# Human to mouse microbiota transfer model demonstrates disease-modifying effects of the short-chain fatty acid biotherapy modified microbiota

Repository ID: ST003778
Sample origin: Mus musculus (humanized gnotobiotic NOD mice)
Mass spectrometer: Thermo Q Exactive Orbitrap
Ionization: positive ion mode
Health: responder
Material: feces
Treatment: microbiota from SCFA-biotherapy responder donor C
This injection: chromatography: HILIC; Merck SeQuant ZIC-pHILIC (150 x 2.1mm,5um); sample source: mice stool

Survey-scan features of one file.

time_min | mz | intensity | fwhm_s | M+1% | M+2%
9.42 | 221.122 | 9.6e5 | 11 | - | -
9.42 | 371.182 | 9.5e5 | 19 | - | -
9.45 | 224.103 | 3.5e6 | 21 | - | -
9.45 | 162.077 | 3.1e6 | 27 | - | -
9.45 | 113.035 | 2.7e6 | 14 | - | -
9.45 | 294.157 | 2.6e6 | 56 | - | -
9.45 | 295.105 | 2.2e6 | 25 | - | -
9.45 | 196.084 | 1.6e6 | 18 | - | -
9.45 | 158.093 | 1.4e6 | 12 | - | -
9.45 | 324.108 | 1.0e6 | 50 | - | -
9.46 | 225.124 | 4.6e6 | 17 | - | -
9.46 | 339.154 | 2.8e6 | 103 | - | -
9.46 | 382.209 | 2.1e6 | 32 | - | -
9.46 | 209.054 | 1.9e6 | 12 | - | -
9.46 | 186.113 | 1.9e6 | 19 | - | -
9.46 | 374.237 | 1.8e6 | 35 | - | -
9.46 | 277.086 | 1.3e6 | 13 | - | -
9.46 | 147.121 | 1.0e6 | 15 | - | -
9.48 | 264.145 | 1.8e6 | 43 | - | -
9.48 | 100.076 | 1.6e6 | 18 | - | -
9.48 | 386.144 | 1.1e6 | 28 | - | -
9.48 | 260.134 | 1.1e6 | 25 | - | -
9.48 | 342.118 | 1.1e6 | 32 | - | -
9.49 | 206.139 | 1.1e6 | 11 | - | -
9.51 | 229.155 | 4.0e6 | 15 | - | -
9.51 | 167.076 | 1.7e6 | 15 | - | -
9.51 | 335.161 | 1.0e6 | 15 | - | -
9.52 | 387.176 | 3.0e6 | 51 | - | -
9.52 | 396.193 | 2.9e6 | 22 | - | -
9.52 | 381.179 | 1.9e6 | 16 | - | -
9.52 | 376.187 | 1.5e6 | 22 | - | -
9.54 | 314.122 | 3.6e6 | 56 | - | -
9.54 | 245.150 | 2.4e6 | 19 | - | -
9.54 | 376.160 | 2.0e6 | 22 | - | -
9.54 | 378.119 | 1.5e6 | 74 | - | -
9.54 | 225.098 | 1.4e6 | 35 | - | -
9.54 | 172.061 | 1.2e6 | 24 | - | -
9.54 | 394.161 | 1.1e6 | 30 | - | -
9.54 | 348.192 | 1.0e6 | 23 | - | -
9.55 | 214.119 | 3.7e6 | 41 | - | -
